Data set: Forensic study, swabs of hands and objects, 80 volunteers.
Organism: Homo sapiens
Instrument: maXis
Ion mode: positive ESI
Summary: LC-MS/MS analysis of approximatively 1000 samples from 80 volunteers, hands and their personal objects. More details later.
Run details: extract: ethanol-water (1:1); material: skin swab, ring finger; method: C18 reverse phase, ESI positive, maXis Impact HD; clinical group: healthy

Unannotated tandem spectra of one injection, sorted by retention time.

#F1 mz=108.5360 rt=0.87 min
86.0100/38  86.1189/61  87.0029/72  93.0183/9  98.0147/100

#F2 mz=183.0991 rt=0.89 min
84.9588/17  85.1017/22  89.0582/21  97.0645/19  97.9683/48  97.9891/17  98.8549/19  110.8577/17  113.0578/15  113.9430/22  113.9650/53  123.0846/21  124.0723/18  125.0293/16  127.1154/19  136.0713/19  141.9565/71  142.9529/24  143.9839/17  146.9689/21  147.0822/19  151.0796/20  156.1404/20  159.9667/100  160.0693/27  160.9684/28  162.0051/16  165.0631/24  165.0929/22  166.0560/16  167.0089/16  170.9678/28  176.9851/14  177.9746/21  179.9781/15  183.1010/67

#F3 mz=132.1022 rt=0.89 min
86.0943/70  87.0956/22  99.9210/27  101.0249/28  113.0554/35  113.9664/24  114.1044/23  115.0406/31  115.0790/25  116.0751/25  132.0993/100

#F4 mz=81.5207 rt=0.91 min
79.0154/100

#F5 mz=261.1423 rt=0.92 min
84.0451/30  115.1280/30  132.1043/100  133.1084/45  136.0366/40  164.0269/38  169.0368/41  179.0645/25  179.1017/29  181.1320/29  188.0321/37  194.0796/26  197.1308/26  198.1356/60  203.0229/15  203.0881/34  205.0162/21  205.8624/14  207.1279/25  208.1390/26  209.1555/37  217.1011/23  219.0532/20  220.0547/31  221.0319/13  225.0755/28  225.1113/24  237.0160/21  238.9756/23  241.1377/26  243.1377/34  244.1196/26  245.0865/24  245.1255/43  256.2366/32  261.1421/59

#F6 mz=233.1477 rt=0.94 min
106.0388/34  111.9719/49  132.0301/36  132.0964/34  140.1080/29  156.0954/28  160.0241/43  170.1060/16  175.0336/41  178.9982/36  187.1420/33  188.0486/40  188.9957/24  192.9405/33  192.9792/53  199.0995/30  200.1077/35  204.2230/15  205.0505/15  207.0194/35  207.0795/36  208.9832/36  214.1124/36  215.2016/32  216.0949/28  216.1154/33  216.1358/40  217.1023/64  217.1482/9  218.1130/46  219.0888/38  229.0146/13  230.9893/43  233.1480/100

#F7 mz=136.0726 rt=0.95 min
77.0637/12  90.0988/15  99.0448/10  117.0924/12  119.0147/7  126.9700/12  136.0736/100

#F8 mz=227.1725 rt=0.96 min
105.0321/29  109.1026/36  114.0932/100  118.0867/44  135.9465/7  141.9755/46  143.9521/43  149.0562/26  153.0901/30  154.1397/11  155.0468/23  166.0472/25  168.1363/20  175.1232/44  179.0728/46  180.0664/47  181.0280/41  183.1130/51  186.0099/34  186.9491/31  191.1459/38  197.0685/34  198.9650/27  203.9875/36  205.0166/26  208.1107/38  209.1185/32  209.1459/32  209.1645/61  209.1846/23  211.1014/40  211.1241/14  215.0618/27

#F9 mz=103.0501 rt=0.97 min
79.0218/42  84.9584/38  88.0264/72  97.0235/29  99.0231/20  103.0532/100

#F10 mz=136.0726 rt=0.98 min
89.0601/22  113.9558/14  118.0838/18  124.9730/17  131.0019/22  136.0726/100

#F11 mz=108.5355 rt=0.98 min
96.0059/4  97.5115/29  98.4057/23  98.5133/100  98.6593/18  103.5642/22

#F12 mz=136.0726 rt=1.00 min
93.0661/14  105.0380/19  112.9415/15  115.9998/22  122.0391/18  136.0712/100
